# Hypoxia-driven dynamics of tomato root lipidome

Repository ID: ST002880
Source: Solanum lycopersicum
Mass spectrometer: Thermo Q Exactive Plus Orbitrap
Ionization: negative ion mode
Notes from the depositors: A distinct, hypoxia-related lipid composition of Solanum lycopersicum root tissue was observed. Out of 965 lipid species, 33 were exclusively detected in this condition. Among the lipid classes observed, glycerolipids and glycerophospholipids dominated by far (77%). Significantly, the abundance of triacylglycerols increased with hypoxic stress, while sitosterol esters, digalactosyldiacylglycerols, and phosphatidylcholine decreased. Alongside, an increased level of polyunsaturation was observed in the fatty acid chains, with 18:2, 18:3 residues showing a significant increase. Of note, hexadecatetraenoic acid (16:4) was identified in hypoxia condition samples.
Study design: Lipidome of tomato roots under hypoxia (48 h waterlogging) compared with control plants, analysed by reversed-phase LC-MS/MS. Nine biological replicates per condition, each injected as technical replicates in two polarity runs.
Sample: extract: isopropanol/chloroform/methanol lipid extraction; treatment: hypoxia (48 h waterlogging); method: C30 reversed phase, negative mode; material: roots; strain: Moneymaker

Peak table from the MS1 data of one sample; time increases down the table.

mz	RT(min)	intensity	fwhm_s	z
115.9149	8.80	8.0e4	13	-
131.9143	8.82	3.5e5	84	-
113.9248	8.84	6.2e5	32	-
303.8984	8.84	3.6e5	18	1
117.9177	8.84	3.3e5	8	-
199.8503	8.84	2.8e5	15	-
213.9101	8.84	1.2e5	27	1
144.9282	8.84	8.7e4	24	-
163.8963	8.84	7.3e4	14	-
332.8265	8.84	7.0e4	13	-
200.8581	8.85	3.0e5	14	-
130.9277	8.85	2.2e5	22	-
342.8549	8.85	1.9e5	25	-
144.8666	8.85	8.0e4	9	-
336.8555	8.85	6.9e4	13	-
187.8879	8.87	7.5e4	12	-
142.9280	8.88	5.5e5	8	1
115.9152	8.88	9.1e4	15	-
160.8915	8.88	8.1e4	11	-
200.8508	8.88	7.8e4	9	-
101.9323	8.88	3.5e5	28	-
271.0160	8.88	9.0e4	14	-
144.9162	8.88	9.0e4	16	-
128.9272	8.88	8.9e4	13	-
144.9166	8.88	8.7e4	4	-
115.9159	8.88	8.3e4	7	-
115.8782	8.88	7.5e4	10	-
115.8794	8.90	9.5e4	12	-
184.8889	8.90	7.1e4	11	-
156.9799	8.91	5.0e5	36	1
117.9177	8.91	4.0e5	12	-
222.8777	8.91	3.8e5	13	-
114.9326	8.91	3.6e5	16	-
134.8933	8.91	3.5e5	9	-
216.8790	8.91	3.0e5	12	-
130.9277	8.91	2.6e5	13	-
259.9005	8.91	1.7e5	14	-
221.8782	8.91	1.7e5	13	-
224.8797	8.91	1.6e5	12	-
134.9205	8.91	1.5e5	16	-
160.9173	8.91	1.4e5	34	-
160.9344	8.91	1.2e5	13	-
190.8875	8.91	1.2e5	13	-
162.8923	8.91	1.1e5	14	-
118.9351	8.91	1.0e5	34	-
414.2078	8.91	1.0e5	8	1
112.9803	8.91	1.0e5	6	-
188.8869	8.91	8.6e4	13	-
144.8651	8.91	7.8e4	8	-
226.9780	8.92	5.8e5	46	1
133.9223	8.92	5.2e5	36	1
100.9245	8.92	3.8e5	20	1
146.9207	8.92	3.5e5	14	-
219.8781	8.92	3.1e5	12	-
220.8769	8.92	2.9e5	12	-
607.4215	8.92	1.7e5	7	1
248.9602	8.92	1.6e5	11	-
218.8773	8.92	1.6e5	12	-
136.8904	8.92	1.1e5	18	-
101.9227	8.92	1.0e5	79	-
256.9060	8.92	9.3e4	14	-
201.8583	8.92	8.5e4	14	-
341.3060	8.92	8.2e4	12	-
159.8928	8.92	8.0e4	14	-
144.9777	8.92	7.0e4	16	-
280.8982	8.92	6.8e4	11	-
138.0184	8.94	1.3e5	61	-
210.9159	8.94	8.2e4	36	-
115.9591	8.94	7.4e4	18	-
113.0224	8.98	1.4e5	4	-
112.9799	8.99	1.2e5	6	-
112.9459	9.02	1.3e5	4	-
765.4711	9.05	1.0e5	4	1
158.9897	9.05	1.0e5	52	-
103.0386	9.05	9.8e4	41	-
100.9245	9.10	2.9e5	5	-
117.9177	9.10	2.3e5	3	-
113.0218	9.10	8.5e4	3	-
112.9449	9.12	1.4e5	4	-
113.9875	9.14	4.3e5	4	-
112.9460	9.17	1.3e5	5	-
796.5135	9.19	3.2e5	14	1
117.9177	9.19	2.4e5	7	-
619.4215	9.19	2.4e5	17	1
916.8851	9.19	1.1e5	15	-
922.8765	9.22	8.8e4	13	1
121.0281	9.23	1.6e5	80	-
134.9205	9.23	9.5e4	14	-
914.8878	9.23	7.5e4	7	1
791.4953	9.24	6.1e5	5	1
918.8823	9.24	1.5e5	14	1
142.9278	9.24	3.9e5	5	1
113.9875	9.25	4.5e5	10	-
113.0230	9.26	1.8e5	9	-
112.9806	9.26	1.3e5	8	-
112.9459	9.29	1.3e5	3	-
112.9799	9.29	1.2e5	7	-
146.9223	9.33	1.5e5	23	-
803.1969	9.34	1.1e5	4	1
146.9221	9.35	1.5e5	4	-
109.0662	9.37	8.3e4	3	-
112.9446	9.39	1.1e5	8	-
638.4402	9.40	1.7e5	14	-
146.9219	9.43	1.4e5	2	-
112.9459	9.43	1.0e5	4	-
113.9875	9.43	3.5e5	3	-
112.9452	9.49	1.1e5	24	-
112.9801	9.49	1.1e5	7	-
113.9875	9.50	3.8e5	26	-
112.9802	9.53	1.0e5	19	-
839.4984	9.58	4.9e5	5	1
109.0663	9.58	1.7e5	7	-
109.1778	9.58	9.6e4	7	-
160.9344	9.61	2.6e5	18	-
171.9459	9.61	1.8e5	18	-
697.4898	9.61	1.6e5	5	-
754.5471	9.61	1.5e5	15	-
637.4321	9.61	1.4e5	6	-
159.0377	9.61	1.3e5	13	-
115.8786	9.61	1.1e5	20	-
144.8652	9.61	8.5e4	20	-
971.5500	9.61	8.3e4	5	-
789.4814	9.61	7.2e4	13	-
197.9624	9.61	7.1e4	19	-
595.3981	9.64	6.4e5	10	1
173.9252	9.64	6.4e5	18	-
118.9228	9.64	4.7e5	45	-
216.8790	9.64	4.5e5	18	-
231.9313	9.64	4.4e5	18	-
741.4715	9.64	4.0e5	16	1
787.4988	9.64	3.0e5	7	-
162.8924	9.64	2.6e5	16	1
689.4243	9.64	2.1e5	16	-
339.1998	9.64	1.5e5	13	-
138.0184	9.64	1.3e5	14	-
161.8929	9.64	1.3e5	18	-
101.9226	9.64	1.3e5	19	-
634.4724	9.64	1.3e5	5	-
131.0337	9.64	1.2e5	149	-
409.8447	9.64	1.2e5	13	-
813.4822	9.64	1.2e5	7	-
399.3479	9.64	1.2e5	8	-
262.9114	9.64	1.1e5	13	-
146.9377	9.64	1.1e5	16	-
139.0058	9.64	8.9e4	14	-
174.9253	9.64	8.9e4	18	-
196.8782	9.64	8.6e4	18	-
194.8824	9.64	7.9e4	15	-
128.9272	9.64	7.9e4	18	-
178.9767	9.64	7.8e4	18	-
362.8755	9.64	7.4e4	13	-
477.3954	9.64	7.2e4	11	-
277.1842	9.64	7.1e4	15	-
805.4863	9.66	3.9e5	13	-
311.1688	9.66	1.9e5	13	-
235.9257	9.66	1.9e5	15	-
196.9211	9.66	1.8e5	13	-
838.4328	9.66	1.6e5	10	1
699.3158	9.66	1.5e5	7	-
739.5799	9.66	1.5e5	8	-
192.8896	9.66	1.2e5	16	-
307.9064	9.66	1.0e5	13	-
193.0373	9.66	9.5e4	16	-
184.6284	9.66	9.3e4	8	-
115.9405	9.66	8.9e4	18	-
873.2919	9.66	8.5e4	11	-
210.9159	9.66	8.5e4	44	-
215.0093	9.66	8.1e4	11	-
594.3773	9.66	7.6e4	14	-
408.8467	9.66	7.6e4	8	-
220.8770	9.69	4.4e5	18	-
622.4105	9.69	3.1e5	13	1
592.3987	9.69	2.5e5	10	-
331.8286	9.69	1.6e5	11	-
250.1447	9.69	1.4e5	29	-
159.0400	9.69	1.3e5	13	-
164.8944	9.69	1.1e5	18	-
491.7838	9.69	1.1e5	11	-
801.4831	9.69	1.1e5	13	1
852.5031	9.69	9.3e4	13	-
391.8398	9.69	8.2e4	10	-
328.9040	9.69	7.7e4	11	-
572.4527	9.69	7.4e4	10	-
194.9051	9.69	7.3e4	15	-
237.9525	9.69	7.0e4	13	-
145.0858	9.69	6.8e4	22	-
101.9323	9.72	5.8e5	18	-
849.5132	9.72	5.0e5	10	1
183.8970	9.72	4.8e5	13	-
146.9222	9.72	3.8e5	15	-
128.0339	9.72	3.5e5	13	-
401.3272	9.72	3.3e5	8	1
147.9200	9.72	3.3e5	13	-
118.9255	9.72	3.1e5	18	-
221.8782	9.72	2.5e5	19	-
314.8604	9.72	2.4e5	13	-
218.8774	9.72	2.4e5	18	-
134.9205	9.72	2.3e5	18	-
136.8904	9.72	2.1e5	18	-
259.9006	9.72	2.0e5	19	-
752.4866	9.72	2.0e5	8	1
148.9176	9.72	1.9e5	15	-
293.1757	9.72	1.9e5	13	1
190.9276	9.72	1.8e5	15	-
145.9256	9.72	1.8e5	18	-
159.8928	9.72	1.8e5	18	-
236.0825	9.72	1.8e5	13	-
323.8844	9.72	1.7e5	13	-
490.7858	9.72	1.7e5	11	-
265.1479	9.72	1.7e5	11	-
118.9351	9.72	1.6e5	18	-
158.9688	9.72	1.6e5	18	-
577.4840	9.72	1.6e5	11	-
188.8870	9.72	1.6e5	16	-
206.8826	9.72	1.5e5	16	-
128.9582	9.72	1.5e5	13	-
344.8508	9.72	1.4e5	11	-
609.4362	9.72	1.4e5	10	1
148.9379	9.72	1.3e5	15	-
647.4530	9.72	1.3e5	11	-
334.8235	9.72	1.3e5	13	-
137.0343	9.72	1.3e5	13	-
138.9863	9.72	1.2e5	10	-
253.8822	9.72	1.1e5	11	-
410.8425	9.72	1.1e5	11	-
493.3302	9.72	1.0e5	11	-
115.9590	9.72	1.0e5	16	-
186.8872	9.72	1.0e5	15	-
189.8882	9.72	1.0e5	18	-
665.4638	9.72	9.6e4	6	-
118.9314	9.72	8.8e4	19	-
727.4550	9.72	8.7e4	10	-
204.9398	9.72	8.7e4	15	-
144.9281	9.72	8.5e4	18	-
249.9779	9.72	8.4e4	15	-
129.9745	9.72	8.2e4	11	-
338.8586	9.72	7.6e4	16	-
158.9834	9.72	7.5e4	16	-
387.1148	9.72	7.5e4	6	-
102.9321	9.72	7.4e4	10	-
157.0495	9.72	7.4e4	30	-
800.5438	9.72	7.3e4	11	-
119.9229	9.72	7.3e4	18	-
143.0701	9.72	7.2e4	15	-
151.9878	9.72	7.2e4	15	-
322.7974	9.72	7.0e4	11	-
199.0968	9.72	6.9e4	14	-
343.8521	9.74	5.9e5	11	-
180.9723	9.74	5.3e5	13	-
114.9327	9.74	5.2e5	18	-
174.9551	9.74	5.0e5	15	-
277.1444	9.74	4.8e5	17	1
145.9300	9.74	4.7e5	45	-
130.9277	9.74	4.3e5	18	-
219.8781	9.74	4.3e5	18	-
260.9162	9.74	3.3e5	13	-
224.8797	9.74	3.2e5	18	-
145.0494	9.74	2.9e5	19	-
251.8852	9.74	2.7e5	13	-
332.8265	9.74	2.7e5	11	-
708.4611	9.74	2.6e5	8	1
883.4055	9.74	2.5e5	15	1
329.9016	9.74	2.5e5	13	-
206.9720	9.74	2.4e5	16	-
190.8875	9.74	2.1e5	18	-
160.8915	9.74	2.1e5	16	-
325.1843	9.74	2.0e5	13	1
184.8889	9.74	1.9e5	15	-
158.9675	9.74	1.9e5	16	-
185.8941	9.74	1.7e5	15	-
489.7880	9.74	1.6e5	10	-
156.8938	9.74	1.6e5	18	-
158.9094	9.74	1.6e5	16	-
187.8879	9.74	1.5e5	18	-
102.9304	9.74	1.5e5	13	-
235.0846	9.74	1.4e5	13	-
744.5215	9.74	1.4e5	6	1
392.8376	9.74	1.3e5	13	-
115.9150	9.74	1.3e5	16	-
478.8299	9.74	1.3e5	11	-
756.5247	9.74	1.2e5	13	1
129.0544	9.74	1.1e5	115	-
139.9068	9.74	1.1e5	15	-
256.9062	9.74	1.1e5	19	-
135.8935	9.74	1.1e5	16	-
225.0612	9.74	1.0e5	11	-
106.9170	9.74	1.0e5	15	-
980.8737	9.74	1.0e5	11	-
620.9373	9.74	9.8e4	8	-
173.8681	9.74	9.7e4	15	-
309.1741	9.74	9.6e4	13	-
115.9150	9.74	9.5e4	10	-
715.4560	9.74	9.4e4	11	1
115.9605	9.74	8.8e4	16	-
277.8881	9.74	8.2e4	10	-
150.9899	9.74	8.2e4	11	-
193.0272	9.74	7.9e4	13	-
144.9163	9.74	7.9e4	18	-
345.8503	9.74	7.8e4	11	-
144.8666	9.74	7.8e4	13	-
492.7824	9.74	7.7e4	11	-
125.8911	9.74	7.6e4	11	-
696.4618	9.74	7.4e4	6	-
154.9730	9.74	7.1e4	13	-
291.1999	9.74	7.1e4	15	-
201.9401	9.74	7.1e4	19	-
742.5477	9.77	5.8e5	10	1
790.5208	9.77	3.3e5	15	1
131.9143	9.77	3.3e5	27	1
574.4513	9.77	2.2e5	6	1
751.5000	9.77	1.8e5	6	-
101.9400	9.77	1.7e5	38	-
165.0183	9.77	1.1e5	27	-
427.3793	9.77	1.1e5	10	-
158.8921	9.77	1.0e5	18	-
786.4927	9.77	1.0e5	13	-
882.5072	9.77	9.6e4	13	-
204.8819	9.77	9.6e4	16	-
201.8582	9.77	9.0e4	18	-
203.8830	9.77	8.7e4	16	-
200.8839	9.77	8.3e4	15	-
690.4285	9.77	8.2e4	16	-
630.4776	9.77	7.9e4	15	-
795.5000	9.77	7.7e4	16	-
770.4980	9.80	4.2e5	8	1
712.4916	9.80	3.8e5	16	-
303.8984	9.80	2.6e5	43	1
200.8582	9.80	2.6e5	20	-
146.9205	9.80	2.4e5	20	-
810.5289	9.80	2.2e5	8	1
160.9173	9.80	1.4e5	20	-
824.5068	9.80	1.1e5	15	-
323.1501	9.80	1.0e5	15	-
796.5131	9.80	8.2e4	23	1
144.9794	9.80	7.8e4	19	-
187.9258	9.80	6.8e4	45	-
248.9602	9.82	1.9e5	20	-
469.3144	9.82	1.3e5	5	-
271.0160	9.82	7.1e4	19	-
113.9875	9.92	4.0e5	6	-
772.5133	9.93	1.9e5	15	1
113.0238	9.94	9.5e4	6	-
199.8503	9.97	1.4e5	44	-
113.0227	9.99	1.5e5	4	-
112.9895	9.99	7.1e4	31	-
729.4712	10.01	1.2e5	6	1
117.9349	10.02	6.0e5	12	-
113.9875	10.02	4.6e5	4	-
767.4870	10.02	3.5e5	6	1
226.9780	10.03	4.5e5	32	-
112.9799	10.03	1.3e5	14	-
213.9102	10.03	9.8e4	45	1
142.9278	10.04	3.9e5	7	-
764.4874	10.04	2.9e5	6	1
158.9897	10.04	1.0e5	19	-
131.9143	10.06	2.3e5	18	-
113.0226	10.06	1.8e5	7	-
100.9245	10.08	2.8e5	7	-
824.5449	10.08	1.5e5	8	-
744.5273	10.08	1.1e5	9	1
696.4613	10.08	7.7e4	8	1
920.5953	10.10	2.0e5	21	1
618.4772	10.12	1.6e5	10	1
682.4455	10.13	3.0e5	8	1
825.5481	10.13	6.8e4	7	-
112.9802	10.14	1.3e5	9	-
778.5028	10.15	8.6e4	8	-
798.5293	10.16	5.9e5	18	1
112.9452	10.16	1.5e5	15	-
112.9874	10.17	1.4e5	13	-
112.9803	10.19	1.3e5	13	-
729.4706	10.19	9.6e4	7	1
456.2185	10.19	8.3e4	9	-
134.9205	10.19	7.7e4	10	-
117.9349	10.20	5.0e5	4	-
722.4769	10.20	1.4e5	14	1
752.5235	10.22	9.8e4	7	1
142.9277	10.23	3.6e5	6	-
652.4560	10.23	2.5e5	16	1
117.9177	10.23	2.4e5	21	-
112.9883	10.23	1.6e5	33	-
815.4986	10.24	2.7e5	8	1
112.9459	10.24	1.4e5	5	-
113.9875	10.25	5.2e5	16	-
100.9245	10.25	2.5e5	10	-
841.5127	10.25	1.5e5	7	1
158.9897	10.25	1.3e5	15	-
101.9400	10.25	1.1e5	6	-
793.5112	10.25	7.0e4	14	-
113.0232	10.27	2.0e5	7	-
717.4716	10.27	1.0e5	19	1
776.5531	10.29	1.7e5	7	1
684.4610	10.29	1.3e5	17	1
819.5016	10.30	1.0e5	6	1
117.9349	10.34	2.0e5	4	-
526.4475	10.34	8.8e4	5	1
594.4351	10.34	7.0e4	6	-
100.9321	10.36	5.2e5	14	-
112.9803	10.36	9.3e4	5	-
794.4969	10.37	8.2e4	6	1
